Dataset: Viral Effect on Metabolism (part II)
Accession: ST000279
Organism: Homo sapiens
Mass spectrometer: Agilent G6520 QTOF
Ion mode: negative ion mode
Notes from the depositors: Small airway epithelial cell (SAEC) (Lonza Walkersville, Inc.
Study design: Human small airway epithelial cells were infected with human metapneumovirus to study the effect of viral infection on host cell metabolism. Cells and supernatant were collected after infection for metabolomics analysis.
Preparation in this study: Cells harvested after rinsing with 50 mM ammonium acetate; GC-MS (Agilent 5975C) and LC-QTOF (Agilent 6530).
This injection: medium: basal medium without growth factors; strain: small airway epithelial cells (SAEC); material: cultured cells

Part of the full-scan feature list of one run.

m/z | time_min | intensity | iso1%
465.283 | 27.01 | 1.3e3 | -
699.423 | 27.01 | 1.3e3 | 66
279.234 | 27.01 | 1.3e3 | -
575.283 | 27.01 | 1.2e3 | -
306.152 | 27.01 | 1.2e3 | -
462.291 | 27.02 | 2.3e3 | -
318.149 | 27.02 | 1.9e3 | -
538.961 | 27.02 | 1.4e3 | -
775.443 | 27.02 | 1.4e3 | -
363.217 | 27.02 | 1.2e3 | -
192.071 | 27.04 | 2.7e3 | -
428.270 | 27.04 | 1.5e3 | -
650.421 | 27.04 | 1.3e3 | -
347.212 | 27.06 | 2.6e3 | -
564.344 | 27.06 | 1.8e3 | -
430.255 | 27.06 | 1.5e3 | -
492.316 | 27.06 | 1.3e3 | -
502.347 | 27.06 | 1.2e3 | -
183.008 | 27.06 | 1.2e3 | -
580.964 | 27.07 | 1.3e3 | -
444.262 | 27.07 | 1.1e3 | -
311.169 | 27.09 | 2.4e3 | -
500.658 | 27.09 | 2.3e3 | 73
297.154 | 27.09 | 2.2e3 | -
485.272 | 27.09 | 1.5e3 | -
515.283 | 27.09 | 1.5e3 | -
272.034 | 27.09 | 1.3e3 | -
533.265 | 27.09 | 1.3e3 | -
325.185 | 27.11 | 2.6e3 | -
474.280 | 27.11 | 1.8e3 | -
621.355 | 27.11 | 1.6e3 | -
406.248 | 27.11 | 1.6e3 | -
513.286 | 27.11 | 1.6e3 | -
269.249 | 27.11 | 1.6e3 | -
350.113 | 27.11 | 1.3e3 | -
619.339 | 27.11 | 1.2e3 | -
539.310 | 27.11 | 1.2e3 | -
574.307 | 27.11 | 1.2e3 | -
297.203 | 27.12 | 1.8e3 | -
339.201 | 27.12 | 1.7e3 | -
263.104 | 27.12 | 1.6e3 | -
515.289 | 27.12 | 1.5e3 | -
501.263 | 27.12 | 1.5e3 | -
429.264 | 27.12 | 1.3e3 | -
277.060 | 27.12 | 1.3e3 | -
254.021 | 27.14 | 2.3e3 | -
334.145 | 27.14 | 1.9e3 | -
457.280 | 27.14 | 1.7e3 | -
310.903 | 27.14 | 1.6e3 | -
389.283 | 27.14 | 1.2e3 | -
220.066 | 27.16 | 3.1e3 | -
232.178 | 27.16 | 1.4e3 | -
235.111 | 27.16 | 1.3e3 | -
584.338 | 27.16 | 1.3e3 | -
157.033 | 27.16 | 1.2e3 | -
419.266 | 27.17 | 1.8e3 | -
341.029 | 27.17 | 1.5e3 | -
469.255 | 27.17 | 1.3e3 | -
392.239 | 27.19 | 1.4e3 | -
488.290 | 27.19 | 1.2e3 | -
272.032 | 27.19 | 1.2e3 | -
471.269 | 27.21 | 1.5e3 | -
297.199 | 27.21 | 1.4e3 | -
775.434 | 27.21 | 1.2e3 | -
517.290 | 27.22 | 1.6e3 | -
194.983 | 27.22 | 1.5e3 | -
483.268 | 27.22 | 1.4e3 | -
217.103 | 27.22 | 1.3e3 | -
967.526 | 27.22 | 1.2e3 | -
344.997 | 27.24 | 2.4e3 | -
470.254 | 27.24 | 2.0e3 | -
369.100 | 27.24 | 1.7e3 | -
462.283 | 27.24 | 1.7e3 | -
548.293 | 27.24 | 1.4e3 | -
145.035 | 27.24 | 1.3e3 | -
485.263 | 27.24 | 1.2e3 | -
262.076 | 27.26 | 2.7e3 | -
286.104 | 27.26 | 2.0e3 | -
287.224 | 27.26 | 1.8e3 | -
383.121 | 27.26 | 1.8e3 | -
472.258 | 27.26 | 1.3e3 | -
211.066 | 27.27 | 1.6e3 | -
497.278 | 27.27 | 1.2e3 | -
345.001 | 27.29 | 2.3e3 | -
274.053 | 27.29 | 2.2e3 | -
195.039 | 27.29 | 1.6e3 | -
178.988 | 27.31 | 1.7e3 | -
263.043 | 27.32 | 2.0e3 | -
263.104 | 27.32 | 1.9e3 | -
261.057 | 27.32 | 1.4e3 | -
514.292 | 27.34 | 1.2e3 | -
272.034 | 27.34 | 1.2e3 | -
277.056 | 27.36 | 1.3e3 | -
423.273 | 27.37 | 1.4e3 | -
462.278 | 27.39 | 1.6e3 | -
430.250 | 27.41 | 1.5e3 | -
202.055 | 27.42 | 3.7e3 | -
460.299 | 27.42 | 1.5e3 | -
248.055 | 27.42 | 1.3e3 | -
132.013 | 27.42 | 1.2e3 | -
225.079 | 27.44 | 2.2e3 | -
327.017 | 27.44 | 2.1e3 | -
474.280 | 27.51 | 1.6e3 | -
497.276 | 27.51 | 1.2e3 | -
180.994 | 27.52 | 2.3e3 | -
420.255 | 27.52 | 1.8e3 | -
388.133 | 27.52 | 1.4e3 | -
397.140 | 27.52 | 1.3e3 | -
446.274 | 27.56 | 1.8e3 | -
341.033 | 27.56 | 1.3e3 | -
491.298 | 27.57 | 1.2e3 | -
117.001 | 27.59 | 1.5e3 | -
366.108 | 27.59 | 1.3e3 | -
134.976 | 27.61 | 1.4e3 | -
194.058 | 27.62 | 1.3e3 | -
254.073 | 27.62 | 1.2e3 | -
463.291 | 27.64 | 2.3e3 | -
419.260 | 27.64 | 1.3e3 | -
624.397 | 27.66 | 1.3e3 | -
501.666 | 27.66 | 1.2e3 | -
176.935 | 27.67 | 1.2e3 | -
205.054 | 27.69 | 3.2e3 | -
450.311 | 27.69 | 1.8e3 | -
391.243 | 27.71 | 2.0e3 | -
499.275 | 27.71 | 1.3e3 | -
271.080 | 27.72 | 3.2e3 | -
474.279 | 27.72 | 1.3e3 | -
470.254 | 27.72 | 1.2e3 | -
173.079 | 27.72 | 1.2e3 | -
210.921 | 27.76 | 1.7e3 | -
490.305 | 27.76 | 1.2e3 | -
276.050 | 27.79 | 1.4e3 | -
625.393 | 27.79 | 1.2e3 | -
345.001 | 27.81 | 2.3e3 | -
445.278 | 27.81 | 1.2e3 | -
1041.034 | 27.82 | 1.2e3 | -
248.053 | 27.84 | 1.3e3 | -
446.273 | 27.86 | 1.3e3 | -
191.021 | 27.89 | 2.7e3 | -
487.279 | 27.89 | 1.3e3 | -
377.197 | 27.89 | 1.2e3 | -
423.094 | 27.92 | 1.2e3 | -
450.308 | 27.94 | 1.4e3 | -
178.047 | 27.94 | 1.2e3 | -
248.055 | 27.96 | 1.3e3 | -
460.296 | 27.96 | 1.2e3 | -
171.103 | 27.97 | 1.7e3 | -
341.030 | 27.97 | 1.6e3 | -
255.026 | 27.99 | 1.9e3 | -
476.324 | 27.99 | 1.8e3 | -
263.101 | 27.99 | 1.3e3 | -
417.263 | 28.01 | 1.5e3 | -
237.092 | 28.01 | 1.5e3 | -
397.137 | 28.01 | 1.4e3 | -
271.081 | 28.02 | 3.4e3 | 20
365.239 | 28.02 | 1.6e3 | -
419.252 | 28.04 | 1.3e3 | -
450.301 | 28.04 | 1.2e3 | -
480.971 | 28.06 | 1.2e3 | -
361.190 | 28.07 | 1.6e3 | -
132.998 | 28.11 | 2.7e3 | -
178.987 | 28.11 | 1.4e3 | -
286.913 | 28.12 | 1.4e3 | -
210.919 | 28.14 | 2.0e3 | -
263.043 | 28.16 | 2.5e3 | -
220.065 | 28.16 | 2.3e3 | -
215.037 | 28.16 | 1.6e3 | -
287.047 | 28.17 | 1.6e3 | -
248.051 | 28.17 | 1.4e3 | -
430.253 | 28.17 | 1.2e3 | -
460.300 | 28.19 | 1.2e3 | -
463.293 | 28.21 | 1.9e3 | -
287.100 | 28.21 | 1.2e3 | -
391.241 | 28.22 | 1.7e3 | -
423.095 | 28.22 | 1.2e3 | -
583.349 | 28.24 | 1.3e3 | -
263.040 | 28.26 | 2.5e3 | -
420.251 | 28.26 | 1.2e3 | -
195.036 | 28.31 | 2.1e3 | -
255.024 | 28.31 | 2.0e3 | -
351.094 | 28.32 | 3.7e3 | -
286.102 | 28.32 | 2.3e3 | -
262.075 | 28.32 | 2.3e3 | -
356.995 | 28.32 | 1.5e3 | -
253.217 | 28.34 | 3.4e3 | -
325.184 | 28.34 | 2.3e3 | -
1041.041 | 28.34 | 2.1e3 | -
286.912 | 28.34 | 1.5e3 | -
269.246 | 28.34 | 1.4e3 | -
339.198 | 28.34 | 1.2e3 | -
956.976 | 28.34 | 1.2e3 | -
225.078 | 28.36 | 2.5e3 | -
287.044 | 28.36 | 1.5e3 | -
352.091 | 28.39 | 1.5e3 | -
423.099 | 28.42 | 1.2e3 | -
417.270 | 28.46 | 1.4e3 | -
287.101 | 28.47 | 1.3e3 | -
487.280 | 28.47 | 1.3e3 | -
178.986 | 28.49 | 1.2e3 | -
377.190 | 28.49 | 1.2e3 | -
